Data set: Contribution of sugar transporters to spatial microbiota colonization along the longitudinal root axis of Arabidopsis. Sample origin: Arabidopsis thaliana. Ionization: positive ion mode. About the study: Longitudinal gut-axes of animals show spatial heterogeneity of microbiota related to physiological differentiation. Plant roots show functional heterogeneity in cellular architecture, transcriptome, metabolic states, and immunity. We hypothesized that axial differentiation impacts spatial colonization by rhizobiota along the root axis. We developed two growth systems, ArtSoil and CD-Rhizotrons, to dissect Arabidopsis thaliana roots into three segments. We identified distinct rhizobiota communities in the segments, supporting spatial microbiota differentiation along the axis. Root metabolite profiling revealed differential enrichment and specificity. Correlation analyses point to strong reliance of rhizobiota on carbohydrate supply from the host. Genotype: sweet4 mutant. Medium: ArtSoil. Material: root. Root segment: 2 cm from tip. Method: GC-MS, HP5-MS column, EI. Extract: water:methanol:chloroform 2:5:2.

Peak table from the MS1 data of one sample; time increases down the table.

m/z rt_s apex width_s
213.1 1411 5.9e3 2
351.3 1411 5.5e3 2
254.1 1411 5.3e3 3
121.1 1411 5.2e3 2
161.1 1411 5.0e3 2
173.1 1411 4.5e3 2
157.1 1411 4.3e3 2
354.3 1411 3.9e3 2
271.2 1411 3.6e3 2
120.0 1411 3.5e3 2
155.0 1411 3.0e3 2
158.0 1411 2.8e3 3
160.1 1411 2.6e3 2
352.3 1411 2.5e3 2
228.1 1411 2.4e3 2
187.1 1411 2.3e3 2
227.1 1411 2.3e3 2
241.1 1411 2.3e3 2
229.1 1411 2.0e3 3
106.0 1411 1.8e3 4
69.1 1411 1.3e4 3
484.5 1411 1.2e4 2
67.0 1411 4.9e3 3
123.1 1411 4.2e3 2
199.1 1411 3.3e3 2
239.1 1411 3.0e3 3
211.1 1411 3.0e3 2
185.1 1411 2.7e3 2
171.1 1411 2.5e3 2
169.0 1411 2.4e3 3
344.1 1411 2.2e3 3
295.1 1411 1.9e3 3
175.1 1412 2.7e3 3
321.1 1420 2.0e3 2
393.1 1421 3.3e3 2
361.1 1421 2.7e3 3
450.2 1421 2.3e3 3
415.0 1422 2.8e3 3
369.1 1422 3.9e3 3
401.0 1422 2.7e3 3
429.1 1422 1.5e4 2
295.1 1422 7.8e3 3
503.1 1423 5.4e3 3
505.1 1423 2.2e3 2
83.1 1435 1.5e4 2
146.1 1435 1.4e4 2
99.1 1435 8.0e3 2
187.1 1435 7.8e3 2
221.1 1435 6.8e3 3
368.3 1435 6.4e3 2
110.1 1435 5.9e3 2
233.2 1435 4.6e3 2
234.2 1435 4.6e3 2
183.1 1435 4.3e3 2
301.2 1435 4.1e3 2
104.0 1435 3.1e3 3
89.0 1435 3.1e3 3
153.1 1435 3.0e3 2
239.1 1435 2.9e3 3
211.1 1435 2.6e3 3
167.0 1435 2.5e3 2
170.0 1435 2.4e3 3
180.0 1435 2.1e3 3
223.0 1435 2.0e3 2
68.1 1435 2.0e3 3
154.0 1435 1.9e3 4
123.1 1435 1.7e4 2
203.1 1435 1.6e4 2
97.1 1435 1.6e4 2
111.1 1435 1.6e4 2
155.1 1435 1.4e4 2
175.1 1435 1.4e4 2
177.1 1435 1.3e4 2
67.1 1435 1.3e4 2
157.1 1435 1.2e4 2
355.3 1435 1.2e4 2
329.3 1435 1.1e4 2
303.3 1435 1.1e4 2
199.1 1435 1.1e4 2
137.1 1435 1.1e4 2
201.1 1435 1.1e4 2
132.1 1435 1.0e4 2
185.1 1435 9.5e3 2
125.1 1435 9.4e3 2
144.1 1435 9.1e3 2
247.2 1435 8.9e3 2
229.2 1435 8.8e3 2
106.1 1435 8.8e3 2
122.1 1435 8.6e3 2
151.1 1435 8.2e3 2
174.1 1435 7.8e3 2
287.2 1435 6.8e3 2
94.1 1435 6.7e3 2
227.1 1435 6.7e3 2
197.1 1435 6.6e3 2
115.0 1435 6.4e3 3
136.1 1435 6.3e3 2
241.1 1435 5.9e3 2
205.1 1435 5.8e3 3
118.0 1435 5.7e3 2
